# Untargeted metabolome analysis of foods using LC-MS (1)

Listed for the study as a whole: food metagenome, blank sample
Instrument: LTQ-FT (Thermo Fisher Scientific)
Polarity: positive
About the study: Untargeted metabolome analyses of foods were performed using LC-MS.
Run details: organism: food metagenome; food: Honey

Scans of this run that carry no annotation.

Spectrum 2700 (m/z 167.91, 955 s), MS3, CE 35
Mass       abundance
68.8261    2.66
97.9948    4.92
109.9978   100.00
122.0167   9.61
126.0509   62.70
126.9129   20.61
138.0435   17.44
150.0192   48.51

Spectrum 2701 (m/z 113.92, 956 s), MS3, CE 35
Mass       abundance
95.8506    100.00

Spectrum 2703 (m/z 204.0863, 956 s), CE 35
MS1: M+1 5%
Mass       abundance
95.9007    14.56
113.8820   62.16
125.9274   31.64
126.9895   3.32
138.0097   29.47
143.9422   14.58
145.0259   3.46
149.8972   8.00
156.0304   20.73
162.0621   2.95
167.9118   100.00
186.0466   46.36
187.1957   2.15

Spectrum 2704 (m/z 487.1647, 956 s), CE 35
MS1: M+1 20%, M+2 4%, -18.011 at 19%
Mass       abundance
182.0951   5.54
271.2120   9.64
288.9443   10.13
289.9501   13.64
293.1152   5.22
308.1674   12.88
317.2562   4.28
324.9836   100.00
325.9229   79.54
372.3409   6.47
389.2232   7.01
397.3230   5.28
427.1596   4.34
434.1798   8.15
440.0770   6.44
444.1298   6.06
469.0807   5.26
470.0340   38.67

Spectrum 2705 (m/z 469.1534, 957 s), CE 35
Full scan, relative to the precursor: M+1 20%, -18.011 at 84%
Mass       abundance
144.9606   4.64
223.0298   5.44
229.0860   7.85
259.1851   7.65
270.9791   36.33
289.1423   39.65
307.1025   100.00
325.0011   79.35
326.2250   4.66
343.2391   4.58
383.1696   11.94
386.2895   9.22
403.0101   6.00
415.1485   12.98
420.9924   18.65
432.8886   28.49
451.0201   98.83
460.1967   6.43

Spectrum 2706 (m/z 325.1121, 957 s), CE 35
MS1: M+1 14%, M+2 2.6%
Mass       abundance
146.9536   3.09
162.9833   3.32
164.9709   9.90
182.9828   3.80
216.8909   2.91
219.1019   2.99
225.0083   3.21
229.0728   4.38
255.0923   4.51
260.9972   16.80
267.1453   4.41
271.1462   3.59
272.9966   17.54
281.0100   8.43
288.8349   13.60
290.8716   100.00
299.1476   7.82
309.0415   48.58

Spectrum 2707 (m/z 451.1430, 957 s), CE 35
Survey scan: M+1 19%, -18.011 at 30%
Mass       abundance
144.8661   13.43
163.1027   19.24
198.9217   10.86
223.1275   8.59
230.0524   10.61
241.0748   40.19
253.1133   15.94
270.9112   77.73
288.8744   65.33
306.9725   30.40
324.8058   31.71
361.0886   55.91
385.0338   11.07
391.1978   14.76
397.0627   19.95
415.1695   29.27
432.4583   34.84
433.2122   100.00

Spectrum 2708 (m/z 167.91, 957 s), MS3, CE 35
Mass       abundance
109.8700   100.00
122.0232   7.55
125.9715   81.84
126.9859   7.10
137.0191   3.23
137.9200   21.68
140.0509   7.90
150.0493   56.64

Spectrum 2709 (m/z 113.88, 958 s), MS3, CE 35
Mass       abundance
95.8991    100.00

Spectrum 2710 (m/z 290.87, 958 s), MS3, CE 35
Mass       abundance
252.9296   51.86
254.5578   46.53
261.4175   100.00
273.1017   99.41

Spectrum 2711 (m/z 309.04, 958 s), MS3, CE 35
Mass       abundance
135.2056   47.14
164.6390   13.71
167.1111   13.18
175.0023   32.79
183.0223   10.74
199.0743   17.81
215.0291   12.60
225.3478   11.47
241.0905   12.04
253.3777   20.08
260.9393   35.18
263.2660   9.15
266.2262   14.64
271.2295   12.32
273.4534   24.57
278.8671   8.00
281.2130   49.22
291.1531   100.00

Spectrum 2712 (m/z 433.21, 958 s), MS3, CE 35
Mass       abundance
142.8367   35.33
175.0175   75.54
185.0254   32.20
219.1535   15.21
235.1697   30.93
253.0131   100.00
255.0164   37.08
271.0644   46.12
289.1165   24.44
345.1311   21.28
351.1862   22.95
354.7258   49.27
366.7051   67.72
371.2275   42.07
396.9031   45.56
403.3354   50.73
415.1773   98.19

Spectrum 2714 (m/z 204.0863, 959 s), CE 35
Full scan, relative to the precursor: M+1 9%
Mass       abundance
83.9854    3.04
95.9471    15.50
113.9346   51.32
125.9181   29.57
127.0335   4.24
137.9481   23.58
143.9070   12.20
144.9991   5.27
150.0070   7.98
156.0390   19.69
161.9905   3.71
167.9762   100.00
185.9896   39.97

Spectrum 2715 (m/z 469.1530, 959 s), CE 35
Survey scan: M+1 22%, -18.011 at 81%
Mass       abundance
253.0118   13.22
258.8674   15.06
271.0019   11.00
289.0202   32.84
294.8924   4.97
306.9826   60.16
324.3488   8.75
325.1035   37.21
364.2156   5.73
379.1533   9.67
397.0845   5.38
403.0866   15.80
415.1056   9.70
432.5041   6.65
433.1668   15.81
434.5230   7.04
439.2081   5.28
451.1667   100.00

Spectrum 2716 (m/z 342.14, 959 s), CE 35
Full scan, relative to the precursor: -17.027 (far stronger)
Mass       abundance
162.8000   8.46
198.9781   2.22
258.7744   3.32
270.1627   2.73
271.0036   9.09
288.8361   54.00
307.0236   6.99
324.1080   11.88
324.8767   100.00

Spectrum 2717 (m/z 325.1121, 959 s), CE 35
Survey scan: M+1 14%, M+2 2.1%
Mass       abundance
126.9442   7.00
145.0661   4.74
162.8382   6.71
163.8839   5.55
164.9218   7.10
219.0197   5.38
243.1693   4.86
253.2326   5.55
255.1081   6.07
261.0396   20.03
271.0952   10.89
272.9912   30.22
281.0720   6.96
288.3251   8.00
289.0455   18.40
290.2562   11.76
291.0035   100.00
309.1626   47.14

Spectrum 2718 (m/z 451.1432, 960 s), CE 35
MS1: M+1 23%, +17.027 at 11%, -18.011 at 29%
Mass       abundance
213.0609   15.99
224.9382   20.14
229.1100   10.46
271.0270   91.31
289.0995   77.25
307.0143   20.54
319.0661   10.78
324.9803   34.16
361.2386   39.94
370.0786   19.56
373.0196   20.14
384.9860   13.27
403.3740   11.29
405.2958   19.20
415.1179   62.79
418.4817   10.85
433.0330   100.00
441.6815   24.77

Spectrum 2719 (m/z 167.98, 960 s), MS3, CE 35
Mass       abundance
98.0176    3.57
107.9783   2.01
109.9688   100.00
121.9903   3.78
126.0309   60.11
126.9534   11.38
138.0513   30.79
139.8561   2.47
149.9154   66.46

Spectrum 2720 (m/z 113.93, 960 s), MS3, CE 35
Mass       abundance
95.9335    100.00

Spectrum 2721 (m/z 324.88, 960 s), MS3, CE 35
Mass       abundance
163.0564   11.62
258.9747   10.05
270.9266   41.80
280.4912   17.05
287.6788   13.11
288.7913   100.00

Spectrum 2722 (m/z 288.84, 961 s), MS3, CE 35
Mass       abundance
162.8614   100.00

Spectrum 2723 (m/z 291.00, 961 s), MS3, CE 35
Mass       abundance
151.1544   100.00
191.1669   43.48
209.1143   41.31
233.0144   46.83
255.2835   46.73
273.4162   95.90
280.6861   26.86

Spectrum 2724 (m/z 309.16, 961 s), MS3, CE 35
Mass       abundance
118.9848   9.84
126.9850   37.43
172.5076   12.26
200.2833   39.36
206.9686   26.88
219.2590   25.61
223.0349   10.36
224.9154   24.40
236.7915   26.95
243.1223   10.33
253.2104   13.39
261.0947   28.03
263.0204   22.86
273.0272   68.26
280.2153   22.67
281.0987   90.09
289.0376   10.35
291.1803   100.00

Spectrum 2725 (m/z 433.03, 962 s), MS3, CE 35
Mass       abundance
243.0292   24.79
252.7518   8.76
270.2458   18.69
313.2740   10.54
379.1305   23.01
387.0332   15.89
389.4154   56.05
397.3060   18.52
414.2777   100.00
415.6375   48.95

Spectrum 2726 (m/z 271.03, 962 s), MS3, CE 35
Mass       abundance
95.0136    54.00
98.9651    32.06
108.7679   51.81
150.9781   63.33
195.1933   100.00
226.9776   77.98
253.1461   27.81

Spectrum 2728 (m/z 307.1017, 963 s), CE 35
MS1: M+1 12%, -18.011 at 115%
Mass       abundance
126.9690   8.40
144.9936   12.50
162.8651   15.55
198.9934   6.40
210.9580   2.89
216.9158   4.28
219.0748   3.49
225.0197   4.67
229.0904   10.61
235.0793   2.93
240.9853   10.72
243.0444   11.73
253.1120   6.48
259.0828   4.28
261.0138   18.27
271.0241   32.15
279.0999   9.29
288.9893   100.00

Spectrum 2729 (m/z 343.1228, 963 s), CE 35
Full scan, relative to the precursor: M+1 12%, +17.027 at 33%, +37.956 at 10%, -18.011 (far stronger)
Mass       abundance
126.9850   6.09
163.0280   8.30
181.0313   6.16
199.1081   7.71
216.8928   9.80
228.8022   7.46
235.0532   4.34
252.9203   13.59
258.9493   20.37
271.0314   27.12
271.9740   4.91
277.0708   6.26
288.9536   36.11
289.9325   18.44
306.9780   31.32
313.1983   4.93
325.0343   100.00
326.1046   38.40

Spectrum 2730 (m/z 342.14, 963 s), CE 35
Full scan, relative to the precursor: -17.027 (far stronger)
Mass       abundance
162.8518   5.31
271.0481   7.45
288.1358   2.20
288.9033   31.10
307.1427   4.46
324.9349   100.00

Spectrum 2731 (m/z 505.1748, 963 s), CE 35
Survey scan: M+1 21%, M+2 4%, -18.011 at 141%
Mass       abundance
182.0731   100.00
272.2852   13.27
326.1701   97.46
343.2838   4.37
356.9904   11.22
405.7254   6.27
415.7930   8.07
428.3542   21.77
435.2724   10.68
469.9014   4.79
487.7095   89.11
488.4414   78.47

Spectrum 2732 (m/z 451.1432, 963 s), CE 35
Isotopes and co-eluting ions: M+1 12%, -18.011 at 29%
Mass       abundance
162.8698   8.58
169.0385   6.30
212.9460   14.99
241.0139   14.28
252.9069   19.54
270.9719   56.54
289.1324   67.29
306.9233   18.49
313.0098   7.76
325.0358   12.83
354.7866   20.02
359.0161   5.74
367.1244   6.18
391.2832   7.62
397.1743   15.16
403.0236   5.66
415.2197   35.96
433.0815   100.00
